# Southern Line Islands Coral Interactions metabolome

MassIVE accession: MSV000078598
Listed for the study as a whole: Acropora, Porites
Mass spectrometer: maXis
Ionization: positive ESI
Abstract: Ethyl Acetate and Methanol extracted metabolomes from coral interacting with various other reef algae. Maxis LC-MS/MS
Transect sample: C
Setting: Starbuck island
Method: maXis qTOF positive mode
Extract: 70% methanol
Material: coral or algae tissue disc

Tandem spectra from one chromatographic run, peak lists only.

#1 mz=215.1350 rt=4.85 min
{97.016, 324}
{97.989, 169}
{116.932, 234}
{131.062, 298}
{131.089, 402}
{139.939, 272}
{142.101, 110}
{156.071, 279}
{158.102, 422}
{163.907, 208}
{170.095, 175}
{171.104, 999}
{176.137, 175}
{181.023, 65}
{181.063, 227}
{186.896, 266}
{194.940, 370}

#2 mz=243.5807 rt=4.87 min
{95.085, 414}
{97.993, 333}
{114.089, 398}
{114.958, 333}
{115.978, 349}
{119.027, 479}
{139.071, 333}
{140.115, 357}
{140.143, 999}
{142.976, 325}
{147.115, 317}
{152.949, 309}
{158.097, 317}
{160.087, 366}
{161.939, 487}
{167.033, 390}
{180.169, 447}
{191.918, 366}
{199.114, 333}
{201.918, 455}
{206.014, 333}
{206.103, 349}
{213.922, 406}
{223.142, 349}
{226.175, 349}
{234.224, 447}
{235.169, 317}
{241.169, 601}

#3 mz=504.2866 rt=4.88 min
{164.913, 626}
{178.017, 610}
{242.843, 542}
{245.075, 660}
{281.094, 626}
{287.096, 880}
{289.150, 559}
{291.103, 694}
{291.153, 559}
{302.195, 643}
{322.228, 559}
{323.107, 677}
{323.229, 542}
{347.044, 728}
{370.876, 728}
{372.092, 626}
{380.420, 762}
{383.801, 610}
{394.848, 880}
{411.185, 610}
{411.859, 728}
{415.908, 660}
{427.808, 999}
{450.847, 711}
{453.797, 931}
{470.302, 626}
{486.246, 745}
{490.133, 711}

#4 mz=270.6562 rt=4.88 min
{99.049, 631}
{103.959, 592}
{109.063, 592}
{117.072, 526}
{125.097, 552}
{139.041, 552}
{149.094, 592}
{156.024, 526}
{158.991, 592}
{161.043, 526}
{163.124, 710}
{178.084, 539}
{183.039, 579}
{203.937, 579}
{213.116, 644}
{215.114, 762}
{216.943, 605}
{224.119, 815}
{228.093, 579}
{231.145, 631}
{244.131, 657}
{244.953, 605}
{249.950, 631}
{252.034, 644}
{253.138, 999}
{255.061, 592}
{262.141, 697}
{265.951, 552}

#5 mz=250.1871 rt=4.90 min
{88.079, 327}
{105.086, 482}
{106.076, 370}
{107.080, 336}
{120.047, 310}
{129.010, 388}
{134.943, 215}
{138.050, 190}
{138.963, 362}
{150.021, 353}
{150.988, 233}
{157.060, 422}
{157.102, 517}
{160.027, 353}
{165.053, 276}
{169.098, 301}
{184.023, 431}
{184.048, 250}
{184.088, 319}
{192.881, 465}
{198.930, 999}
{203.937, 241}
{204.082, 241}
{216.938, 749}
{224.927, 319}
{228.165, 319}
{234.954, 500}
{237.089, 344}

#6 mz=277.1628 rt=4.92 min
{87.014, 420}
{105.067, 311}
{109.056, 269}
{116.932, 285}
{124.986, 361}
{128.064, 302}
{134.940, 437}
{158.111, 411}
{161.959, 445}
{166.923, 369}
{173.046, 529}
{173.136, 336}
{180.921, 361}
{187.978, 378}
{192.906, 302}
{197.024, 361}
{198.927, 319}
{200.102, 327}
{214.875, 353}
{216.938, 638}
{217.893, 386}
{234.951, 999}
{235.955, 386}
{236.952, 277}
{250.977, 361}
{252.012, 319}
{253.113, 302}
{259.094, 311}

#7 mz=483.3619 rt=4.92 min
{133.084, 284}
{175.147, 357}
{189.003, 357}
{189.126, 284}
{206.037, 300}
{209.131, 284}
{211.145, 382}
{223.086, 398}
{231.169, 349}
{236.094, 341}
{237.160, 325}
{295.243, 414}
{306.187, 422}
{314.010, 349}
{327.976, 292}
{337.097, 292}
{337.246, 430}
{338.258, 309}
{350.876, 300}
{355.207, 300}
{358.199, 341}
{358.350, 349}
{370.987, 374}
{376.188, 292}
{381.080, 309}
{410.325, 292}
{412.282, 999}
{413.275, 503}

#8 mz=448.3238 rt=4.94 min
{133.091, 756}
{144.146, 621}
{164.114, 594}
{182.111, 567}
{192.997, 729}
{198.115, 567}
{207.135, 675}
{210.778, 702}
{225.157, 648}
{227.147, 621}
{239.166, 621}
{263.095, 729}
{266.178, 554}
{278.105, 554}
{299.895, 607}
{319.241, 999}
{320.871, 607}
{333.238, 621}
{339.851, 554}
{364.073, 554}
{368.855, 594}
{384.343, 607}
{393.839, 607}
{396.819, 702}
{413.297, 648}
{415.279, 581}
{427.878, 729}
{431.318, 702}

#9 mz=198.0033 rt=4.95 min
{100.111, 218}
{103.053, 266}
{108.996, 314}
{120.952, 644}
{121.030, 250}
{121.945, 338}
{122.949, 338}
{132.091, 395}
{134.952, 451}
{138.951, 693}
{140.954, 379}
{141.947, 266}
{142.016, 185}
{144.955, 370}
{156.966, 419}
{158.967, 830}
{174.970, 999}
{176.983, 282}
{177.203, 97}

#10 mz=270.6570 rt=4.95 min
{105.071, 584}
{107.089, 661}
{113.985, 645}
{123.962, 599}
{149.096, 999}
{153.050, 569}
{158.184, 661}
{163.149, 584}
{169.085, 630}
{171.062, 553}
{172.111, 876}
{172.931, 599}
{173.133, 615}
{174.939, 845}
{190.088, 845}
{192.157, 553}
{193.896, 599}
{209.099, 615}
{209.920, 569}
{213.119, 661}
{217.104, 753}
{225.052, 707}
{235.126, 676}
{243.063, 692}
{244.934, 584}
{253.122, 615}
{264.136, 630}

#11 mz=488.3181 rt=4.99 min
{150.148, 264}
{169.108, 374}
{196.095, 276}
{249.117, 368}
{255.767, 270}
{261.112, 368}
{264.159, 264}
{307.111, 313}
{328.222, 288}
{339.248, 264}
{343.777, 398}
{380.874, 325}
{382.885, 264}
{394.832, 491}
{400.711, 368}
{410.849, 294}
{412.203, 282}
{413.261, 999}
{414.279, 294}
{428.348, 343}
{432.286, 270}
{453.238, 276}
{455.129, 270}
{468.228, 270}
{470.283, 717}
{471.308, 386}
{476.277, 276}
{486.254, 270}

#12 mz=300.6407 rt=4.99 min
{74.999, 660}
{135.052, 576}
{142.125, 779}
{143.090, 593}
{155.115, 898}
{156.024, 796}
{160.998, 677}
{170.054, 593}
{182.133, 694}
{197.052, 593}
{203.110, 610}
{205.130, 762}
{209.045, 576}
{219.875, 880}
{223.863, 626}
{227.045, 643}
{227.123, 576}
{230.937, 745}
{243.082, 626}
{243.771, 711}
{251.908, 863}
{253.142, 880}
{257.253, 999}
{260.919, 830}
{272.176, 660}
{278.096, 694}
{284.166, 576}
{299.110, 593}

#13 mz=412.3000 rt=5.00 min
{91.125, 336}
{119.088, 999}
{127.039, 416}
{150.090, 336}
{189.893, 354}
{211.148, 310}
{213.163, 318}
{215.178, 371}
{233.119, 424}
{240.893, 327}
{254.204, 407}
{259.165, 327}
{263.179, 354}
{271.225, 318}
{278.199, 318}
{284.129, 327}
{292.051, 354}
{296.239, 371}
{308.165, 362}
{320.900, 371}
{322.997, 645}
{337.259, 380}
{349.905, 318}
{351.153, 362}
{354.165, 398}
{368.362, 318}
{368.871, 327}
{368.901, 433}

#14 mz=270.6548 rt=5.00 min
{107.082, 796}
{109.100, 711}
{119.046, 796}
{131.995, 711}
{136.915, 813}
{161.068, 796}
{197.091, 745}
{205.920, 948}
{214.117, 880}
{219.108, 999}
{226.118, 813}
{226.928, 779}
{227.934, 847}
{235.129, 880}
{237.151, 914}
{242.911, 948}
{244.130, 813}
{268.083, 728}
{268.975, 745}

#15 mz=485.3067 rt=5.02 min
{117.052, 488}
{175.092, 488}
{201.076, 453}
{239.144, 511}
{250.211, 569}
{261.110, 453}
{264.162, 453}
{272.942, 500}
{277.130, 558}
{287.166, 453}
{317.876, 604}
{337.251, 720}
{375.278, 523}
{384.983, 534}
{402.054, 639}
{412.282, 953}
{413.290, 558}
{417.224, 488}
{426.833, 453}
{429.959, 593}
{430.293, 999}
{435.823, 604}
{448.255, 465}
{458.289, 627}
{463.228, 488}
{465.866, 523}
{466.309, 523}
{481.028, 674}

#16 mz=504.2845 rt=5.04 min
{140.146, 691}
{156.965, 922}
{161.086, 768}
{227.141, 711}
{266.139, 596}
{271.054, 788}
{298.924, 538}
{303.120, 788}
{323.136, 788}
{337.021, 711}
{341.019, 883}
{350.079, 999}
{366.039, 941}
{376.150, 730}
{390.352, 922}
{391.217, 826}
{400.830, 749}
{401.057, 807}
{401.185, 691}
{427.174, 999}
{429.237, 634}
{444.836, 673}
{445.180, 711}
{454.250, 788}
{472.248, 845}
{484.163, 634}
{495.271, 596}
{497.217, 634}

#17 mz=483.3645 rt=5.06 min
{117.087, 314}
{125.093, 284}
{145.094, 357}
{154.972, 328}
{177.092, 328}
{184.118, 343}
{199.142, 372}
{206.154, 292}
{213.155, 306}
{227.189, 292}
{266.916, 306}
{278.185, 292}
{278.866, 335}
{312.224, 357}
{318.218, 321}
{319.238, 678}
{336.889, 387}
{337.253, 999}
{379.272, 394}
{395.663, 328}
{412.251, 306}
{412.283, 605}
{413.285, 416}
{417.839, 372}
{428.220, 379}
{428.525, 292}
{440.352, 306}
{446.408, 365}

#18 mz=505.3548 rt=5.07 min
{209.010, 741}
{221.232, 878}
{251.084, 654}
{263.160, 844}
{264.997, 603}
{293.164, 568}
{307.167, 603}
{323.161, 568}
{333.028, 741}
{335.189, 620}
{353.088, 861}
{357.432, 706}
{366.924, 586}
{369.372, 999}
{378.156, 534}
{385.030, 706}
{410.794, 809}
{412.110, 930}
{445.315, 826}
{450.298, 689}
{457.008, 671}
{463.310, 671}
{466.842, 517}
{468.245, 586}
{486.254, 706}
{489.287, 534}
{498.794, 534}
{498.874, 654}

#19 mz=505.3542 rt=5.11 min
{101.053, 654}
{101.069, 836}
{135.056, 763}
{141.028, 781}
{146.115, 817}
{160.037, 836}
{197.998, 817}
{198.087, 817}
{263.126, 763}
{278.142, 763}
{301.109, 799}
{302.164, 799}
{303.116, 654}
{314.963, 690}
{328.175, 763}
{351.862, 999}
{380.101, 799}
{434.743, 690}
{434.806, 727}
{460.230, 781}
{468.732, 672}
{470.755, 872}
{477.520, 672}
{479.261, 690}
{486.228, 727}
{486.271, 799}
{498.985, 945}
{502.254, 709}

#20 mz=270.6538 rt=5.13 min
{56.898, 414}
{91.864, 423}
{107.089, 441}
{109.029, 432}
{109.100, 405}
{113.985, 999}
{129.039, 450}
{136.074, 594}
{144.048, 495}
{181.097, 702}
{204.113, 504}
{206.113, 585}
{211.113, 441}
{213.128, 486}
{222.135, 864}
{222.931, 531}
{226.118, 423}
{237.767, 495}
{239.945, 396}
{244.131, 864}
{253.135, 828}

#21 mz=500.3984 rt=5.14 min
{117.091, 758}
{133.097, 516}
{164.002, 774}
{212.118, 902}
{221.066, 758}
{224.912, 644}
{225.088, 999}
{259.806, 516}
{284.112, 564}
{291.211, 500}
{296.259, 822}
{304.011, 677}
{309.154, 516}
{328.031, 709}
{333.166, 790}
{333.206, 580}
{350.966, 516}
{360.939, 790}
{384.265, 612}
{424.820, 677}
{429.864, 516}
{453.954, 628}
{458.294, 741}
{465.742, 725}
{486.254, 532}
{489.287, 532}
{490.750, 660}
{498.283, 612}

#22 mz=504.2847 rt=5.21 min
{140.075, 999}
{140.144, 530}
{201.161, 575}
{230.172, 545}
{250.186, 545}
{264.919, 545}
{277.137, 575}
{289.174, 590}
{299.144, 575}
{309.263, 575}
{322.210, 681}
{322.964, 772}
{366.664, 772}
{389.692, 727}
{391.280, 530}
{396.059, 636}
{399.174, 712}
{399.397, 560}
{419.064, 621}
{427.829, 621}
{445.294, 530}
{454.259, 788}
{456.289, 590}
{457.259, 606}
{477.203, 575}
{478.082, 560}
{482.439, 530}
{502.468, 621}

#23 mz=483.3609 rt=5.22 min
{147.123, 187}
{158.084, 297}
{171.122, 172}
{191.926, 183}
{198.113, 207}
{199.147, 168}
{209.130, 285}
{213.162, 320}
{214.168, 195}
{228.138, 172}
{253.166, 172}
{268.035, 222}
{269.086, 183}
{290.146, 172}
{293.239, 168}
{295.242, 215}
{302.164, 187}
{316.169, 180}
{319.245, 523}
{332.353, 180}
{337.255, 761}
{338.258, 285}
{412.286, 999}
{413.294, 468}
{413.343, 273}
{414.076, 222}
{433.251, 172}
{455.864, 176}

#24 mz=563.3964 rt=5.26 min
{104.105, 628}
{123.082, 813}
{133.084, 657}
{157.102, 585}
{209.128, 585}
{235.001, 585}
{250.177, 657}
{255.185, 542}
{268.853, 642}
{271.218, 585}
{281.147, 599}
{283.022, 999}
{288.091, 557}
{337.137, 557}
{356.871, 571}
{363.196, 528}
{379.864, 813}
{407.170, 642}
{420.817, 542}
{426.742, 557}
{436.921, 542}
{438.445, 671}
{464.909, 628}
{500.155, 528}
{503.458, 514}
{522.804, 571}
{554.770, 728}
{561.332, 628}

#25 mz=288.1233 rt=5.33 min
{110.973, 444}
{118.964, 305}
{121.092, 416}
{123.958, 314}
{127.981, 379}
{129.033, 342}
{130.959, 370}
{133.077, 407}
{133.960, 398}
{143.991, 342}
{145.122, 805}
{146.105, 426}
{154.076, 453}
{171.990, 416}
{183.069, 601}
{191.044, 370}
{192.047, 333}
{198.932, 490}
{201.078, 629}
{213.084, 305}
{217.060, 296}
{219.089, 999}
{220.093, 398}
{221.084, 314}
{234.144, 342}
{236.900, 314}
{237.104, 583}
{238.084, 314}

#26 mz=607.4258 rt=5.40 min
{171.114, 753}
{232.906, 456}
{251.178, 824}
{253.952, 736}
{279.085, 561}
{280.260, 596}
{289.139, 561}
{296.218, 526}
{349.204, 807}
{352.231, 736}
{395.848, 666}
{398.192, 543}
{421.205, 473}
{426.799, 631}
{438.202, 631}
{439.791, 859}
{472.492, 771}
{473.280, 753}
{484.057, 579}
{492.293, 807}
{517.732, 666}
{550.311, 631}
{561.871, 579}
{563.278, 718}
{572.250, 999}
{573.236, 614}
{593.154, 701}
{599.448, 491}

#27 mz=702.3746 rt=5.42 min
{117.063, 314}
{165.161, 234}
{219.164, 211}
{245.228, 240}
{251.242, 211}
{261.038, 394}
{261.915, 263}
{262.251, 999}
{263.241, 285}
{264.264, 559}
{265.271, 291}
{280.261, 737}
{281.264, 205}
{298.280, 217}
{305.063, 285}
{320.262, 217}
{430.132, 257}
{437.182, 285}
{451.345, 257}
{460.994, 268}
{478.320, 217}
{512.393, 285}
{545.987, 217}
{566.026, 263}
{567.035, 217}
{582.547, 217}
{602.595, 245}
{699.336, 200}

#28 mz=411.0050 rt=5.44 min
{108.072, 90}
{129.091, 79}
{155.147, 90}
{168.030, 83}
{172.892, 76}
{191.190, 83}
{201.124, 90}
{210.908, 81}
{223.083, 83}
{237.109, 79}
{240.772, 76}
{255.169, 91}
{262.254, 139}
{275.057, 77}
{279.212, 88}
{300.982, 97}
{302.116, 79}
{309.872, 97}
{318.885, 77}
{338.912, 86}
{351.916, 90}
{353.915, 343}
{354.918, 93}
{355.916, 185}
{364.222, 81}
{367.929, 77}
{368.951, 111}
{408.996, 999}

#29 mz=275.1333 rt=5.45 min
{98.973, 354}
{109.098, 283}
{112.988, 362}
{123.081, 433}
{124.993, 417}
{127.030, 456}
{131.000, 598}
{134.996, 393}
{142.004, 338}
{148.036, 346}
{156.036, 330}
{188.924, 370}
{191.033, 362}
{191.912, 299}
{205.158, 417}
{209.048, 338}
{216.945, 346}
{228.006, 315}
{229.909, 488}
{234.947, 999}
{237.869, 299}
{239.868, 291}
{241.075, 307}
{248.138, 425}
{252.958, 338}
{256.130, 299}
{268.250, 338}
{273.175, 322}

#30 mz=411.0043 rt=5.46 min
{157.861, 418}
{186.008, 401}
{188.088, 401}
{196.874, 393}
{215.120, 401}
{215.921, 478}
{229.933, 418}
{236.946, 427}
{250.175, 435}
{258.931, 384}
{322.985, 658}
{324.232, 393}
{324.386, 401}
{331.153, 376}
{340.255, 384}
{351.903, 785}
{352.923, 487}
{353.918, 965}
{355.912, 478}
{367.322, 393}
{370.893, 410}
{371.881, 393}
{385.237, 384}
{394.954, 376}
{408.300, 376}
{408.985, 999}
{409.218, 564}
{409.244, 376}

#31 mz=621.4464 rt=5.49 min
{140.139, 540}
{151.030, 721}
{159.092, 819}
{240.096, 606}
{341.107, 671}
{344.054, 622}
{375.020, 704}
{375.386, 999}
{376.246, 770}
{385.956, 737}
{392.293, 622}
{395.852, 655}
{400.212, 540}
{414.071, 557}
{420.785, 868}
{429.031, 540}
{430.694, 688}
{434.221, 721}
{439.412, 639}
{464.759, 540}
{465.252, 737}
{472.722, 606}
{481.993, 540}
{487.457, 917}
{516.792, 606}
{520.835, 622}
{558.127, 622}
{619.436, 655}

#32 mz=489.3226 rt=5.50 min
{107.082, 500}
{121.098, 539}
{137.057, 512}
{196.949, 644}
{202.937, 500}
{262.137, 487}
{262.173, 565}
{268.182, 539}
{274.189, 512}
{298.996, 775}
{303.900, 487}
{313.153, 657}
{317.820, 644}
{332.864, 999}
{337.097, 500}
{344.165, 749}
{352.893, 710}
{354.892, 487}
{360.886, 565}
{377.166, 526}
{392.853, 512}
{409.097, 500}
{410.846, 868}
{422.334, 657}
{435.806, 500}
{486.307, 552}
{487.321, 487}
{487.352, 723}

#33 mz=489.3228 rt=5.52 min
{173.038, 641}
{185.127, 686}
{234.989, 626}
{239.224, 626}
{239.271, 612}
{263.118, 626}
{283.016, 656}
{284.915, 567}
{297.175, 507}
{299.058, 701}
{301.117, 612}
{314.843, 656}
{317.139, 656}
{327.789, 552}
{328.233, 567}
{337.167, 760}
{360.981, 522}
{365.092, 656}
{373.903, 522}
{404.004, 775}
{406.834, 537}
{409.931, 671}
{410.850, 537}
{428.856, 999}
{446.273, 596}
{446.896, 835}
{470.324, 671}
{487.325, 671}

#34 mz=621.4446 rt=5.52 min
{141.071, 999}
{186.106, 741}
{201.113, 709}
{219.008, 547}
{226.125, 805}
{280.257, 483}
{300.309, 531}
{347.355, 515}
{374.107, 580}
{374.816, 500}
{405.983, 676}
{409.173, 805}
{419.341, 547}
{424.763, 547}
{434.229, 500}
{436.867, 709}
{438.199, 580}
{454.862, 564}
{460.025, 725}
{472.350, 483}
{483.738, 628}
{491.301, 886}
{492.860, 500}
{528.765, 531}
{535.777, 596}
{579.310, 596}
{589.163, 564}
{619.308, 676}

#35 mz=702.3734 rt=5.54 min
{141.071, 121}
{145.051, 115}
{145.097, 107}
{149.131, 166}
{164.058, 129}
{207.211, 140}
{230.130, 107}
{245.221, 140}
{253.116, 109}
{260.234, 118}
{262.250, 999}
{263.254, 407}
{264.263, 345}
{278.258, 196}
{280.261, 328}
{281.271, 146}
{331.211, 149}
{338.894, 112}
{370.168, 129}
{429.217, 118}
{437.197, 118}
{462.856, 146}
{504.871, 115}
{587.015, 118}
{656.116, 109}
{699.350, 185}
{699.413, 123}
{700.340, 160}

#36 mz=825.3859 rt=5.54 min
{156.176, 238}
{229.152, 285}
{245.820, 285}
{246.223, 250}
{251.084, 238}
{262.253, 581}
{321.264, 261}
{366.035, 837}
{366.089, 383}
{384.047, 999}
{409.053, 256}
{433.520, 238}
{437.198, 296}
{492.058, 244}
{513.828, 232}
{528.091, 534}
{546.102, 929}
{553.080, 273}
{602.250, 273}
{628.255, 232}
{645.287, 279}
{663.307, 621}
{679.139, 244}
{718.266, 232}
{746.295, 238}
{765.304, 407}
{782.332, 430}
{806.877, 256}

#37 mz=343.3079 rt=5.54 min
{95.093, 115}
{123.113, 70}
{128.940, 72}
{131.087, 70}
{140.038, 74}
{146.062, 66}
{156.938, 70}
{158.936, 70}
{169.061, 78}
{183.172, 171}
{184.042, 66}
{184.943, 68}
{189.072, 78}
{195.012, 103}
{213.128, 80}
{219.094, 105}
{229.125, 70}
{232.934, 76}
{237.096, 86}
{239.877, 86}
{240.231, 999}
{241.235, 329}
{242.967, 97}
{244.210, 111}
{262.247, 70}
{271.114, 86}
{276.171, 80}
{329.886, 103}

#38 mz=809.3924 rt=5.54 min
{198.026, 183}
{262.246, 299}
{280.267, 254}
{335.094, 223}
{350.039, 999}
{350.135, 208}
{368.052, 385}
{368.087, 208}
{369.054, 213}
{388.883, 188}
{421.860, 213}
{450.158, 188}
{470.039, 198}
{500.970, 249}
{512.094, 360}
{513.083, 249}
{530.104, 375}
{531.104, 228}
{532.116, 233}
{604.743, 183}
{624.738, 203}
{630.296, 243}
{647.313, 401}
{648.297, 213}
{669.391, 213}
{683.206, 203}
{687.917, 223}
{774.353, 203}

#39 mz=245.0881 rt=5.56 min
{107.080, 370}
{112.849, 233}
{114.956, 491}
{127.089, 353}
{130.045, 301}
{133.068, 413}
{135.051, 999}
{137.100, 336}
{139.005, 310}
{150.104, 319}
{151.069, 77}
{153.020, 301}
{154.971, 319}
{157.070, 379}
{159.072, 370}
{159.107, 379}
{161.137, 344}
{163.979, 284}
{167.134, 465}
{168.986, 293}
{191.928, 95}
{198.085, 310}
{207.138, 276}
{209.932, 336}
{221.054, 327}
{227.054, 224}
{237.105, 353}

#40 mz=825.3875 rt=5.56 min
{146.973, 200}
{167.069, 292}
{176.042, 236}
{262.250, 251}
{320.252, 282}
{322.968, 205}
{322.993, 241}
{353.215, 236}
{364.716, 205}
{366.033, 318}
{367.040, 394}
{384.041, 999}
{385.054, 190}
{386.050, 220}
{413.246, 225}
{429.027, 190}
{429.687, 246}
{481.347, 205}
{493.068, 277}
{528.089, 630}
{529.080, 312}
{602.240, 338}
{645.271, 205}
{658.544, 225}
{663.305, 230}
{685.247, 220}
{743.295, 210}
{764.292, 215}

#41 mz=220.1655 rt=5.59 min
{114.102, 675}
{119.016, 359}
{121.026, 333}
{123.084, 452}
{130.011, 401}
{131.071, 418}
{135.081, 307}
{137.087, 555}
{138.893, 324}
{140.955, 307}
{141.961, 427}
{148.963, 341}
{149.022, 999}
{152.949, 316}
{154.932, 324}
{158.114, 307}
{159.051, 341}
{161.101, 299}
{166.075, 316}
{175.074, 359}
{187.926, 324}
{194.948, 299}
{197.139, 418}
{198.138, 470}
{198.959, 384}
{201.080, 307}
{213.133, 299}
{217.109, 299}

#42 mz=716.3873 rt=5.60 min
{105.069, 260}
{137.106, 366}
{147.115, 281}
{167.144, 295}
{225.082, 331}
{233.040, 289}
{259.146, 366}
{259.235, 267}
{260.247, 260}
{276.267, 999}
{276.309, 289}
{293.089, 359}
{294.276, 310}
{298.288, 281}
{313.188, 310}
{318.974, 338}
{363.178, 274}
{423.652, 260}
{426.212, 324}
{427.911, 310}
{431.248, 289}
{437.195, 310}
{439.049, 394}
{454.178, 338}
{533.429, 352}
{535.988, 302}
{537.214, 281}
{580.546, 281}

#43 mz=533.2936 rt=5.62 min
{113.060, 709}
{115.071, 836}
{134.989, 691}
{160.128, 999}
{211.093, 672}
{234.845, 618}
{267.120, 636}
{272.232, 836}
{274.974, 654}
{280.272, 999}
{294.044, 818}
{303.216, 691}
{308.221, 800}
{316.855, 727}
{320.176, 618}
{332.175, 745}
{336.988, 781}
{339.191, 618}
{343.227, 654}
{372.226, 636}
{401.248, 727}
{405.987, 654}
{412.889, 691}
{441.990, 963}
{447.156, 709}
{457.412, 691}
{471.303, 909}
{490.542, 727}

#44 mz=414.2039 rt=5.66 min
{105.072, 225}
{109.100, 230}
{119.088, 738}
{120.093, 220}
{126.036, 251}
{133.062, 630}
{134.069, 246}
{200.081, 261}
{211.136, 220}
{217.195, 210}
{237.062, 271}
{261.146, 215}
{264.269, 999}
{275.118, 266}
{276.255, 210}
{281.131, 277}
{281.154, 241}
{301.134, 236}
{320.248, 230}
{322.289, 215}
{322.990, 384}
{342.012, 287}
{352.878, 287}
{358.671, 236}
{363.220, 225}
{371.114, 220}
{379.283, 220}
{382.235, 241}

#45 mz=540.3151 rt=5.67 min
{93.068, 326}
{94.067, 326}
{95.083, 319}
{101.057, 290}
{161.137, 311}
{175.148, 282}
{256.025, 362}
{261.185, 297}
{262.251, 999}
{263.230, 340}
{263.255, 492}
{281.264, 355}
{310.191, 311}
{315.185, 362}
{335.145, 290}
{337.935, 311}
{340.053, 326}
{341.975, 290}
{395.932, 420}
{404.492, 326}
{413.905, 290}
{427.779, 311}
{443.993, 319}
{445.252, 304}
{451.510, 340}
{477.755, 384}
{484.829, 319}
{497.275, 355}

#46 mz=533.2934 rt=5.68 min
{104.111, 558}
{129.053, 720}
{132.098, 529}
{155.105, 676}
{159.114, 514}
{168.115, 544}
{171.018, 632}
{174.140, 514}
{187.144, 544}
{191.027, 558}
{232.072, 617}
{282.905, 823}
{288.125, 573}
{303.930, 558}
{305.170, 588}
{320.205, 647}
{348.829, 632}
{350.172, 999}
{373.129, 602}
{383.083, 558}
{397.866, 632}
{419.870, 647}
{428.437, 911}
{460.097, 529}
{472.077, 573}
{474.198, 632}
{478.046, 676}
{501.477, 661}

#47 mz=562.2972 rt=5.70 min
{148.936, 136}
{179.139, 151}
{192.035, 144}
{198.897, 206}
{203.048, 173}
{254.981, 177}
{261.087, 170}
{265.004, 173}
{271.224, 170}
{283.023, 999}
{287.956, 229}
{290.905, 144}
{295.006, 177}
{302.236, 159}
{320.258, 151}
{325.127, 147}
{343.861, 147}
{353.158, 177}
{376.137, 199}
{386.033, 192}
{406.849, 162}
{420.498, 140}
{424.922, 184}
{438.511, 181}
{458.945, 188}
{517.347, 136}
{525.350, 147}
{560.362, 151}

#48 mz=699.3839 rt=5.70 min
{121.100, 338}
{133.095, 419}
{137.141, 354}
{163.060, 403}
{176.073, 419}
{219.152, 322}
{246.225, 363}
{279.038, 371}
{310.243, 306}
{341.150, 298}
{346.161, 322}
{389.227, 427}
{415.165, 330}
{416.671, 298}
{437.186, 491}
{494.172, 346}
{517.239, 306}
{564.421, 371}
{605.216, 346}
{608.752, 290}
{652.448, 298}
{665.903, 443}
{673.252, 371}
{695.936, 314}
{696.330, 999}
{697.274, 451}
{697.351, 838}
{697.475, 387}

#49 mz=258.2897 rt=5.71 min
{105.069, 566}
{109.098, 433}
{114.091, 360}
{115.963, 422}
{119.070, 690}
{121.107, 556}
{126.835, 360}
{127.968, 463}
{128.983, 433}
{133.088, 422}
{146.108, 536}
{147.101, 999}
{154.930, 422}
{158.091, 371}
{160.110, 752}
{169.898, 402}
{174.132, 350}
{174.910, 546}
{178.985, 350}
{183.052, 443}
{198.914, 422}
{199.915, 474}
{204.927, 494}
{214.906, 515}
{222.934, 598}
{223.068, 402}
{234.946, 391}
{253.949, 371}

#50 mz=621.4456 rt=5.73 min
{133.086, 159}
{224.241, 109}
{244.013, 132}
{259.111, 139}
{270.125, 136}
{280.061, 119}
{280.270, 142}
{335.276, 139}
{347.181, 129}
{350.210, 116}
{356.146, 139}
{359.806, 109}
{369.211, 152}
{379.190, 126}
{412.174, 109}
{415.888, 165}
{428.211, 149}
{431.103, 142}
{437.210, 116}
{479.710, 112}
{490.838, 129}
{502.784, 122}
{508.248, 112}
{518.245, 119}
{547.272, 195}
{580.824, 109}
{595.867, 146}
{619.408, 999}

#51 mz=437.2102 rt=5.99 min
{107.089, 854}
{136.078, 745}
{137.023, 745}
{165.053, 817}
{189.137, 781}
{191.091, 745}
{209.059, 781}
{211.093, 999}
{222.082, 836}
{225.037, 727}
{266.129, 781}
{280.257, 763}
{293.212, 981}
{300.260, 908}
{300.285, 945}
{304.122, 817}
{304.851, 836}
{323.146, 745}
{332.843, 872}
{335.138, 745}
{335.247, 763}
{338.410, 872}
{340.177, 745}
{342.859, 727}
{377.846, 836}
{403.852, 981}
{434.291, 781}
{435.242, 854}
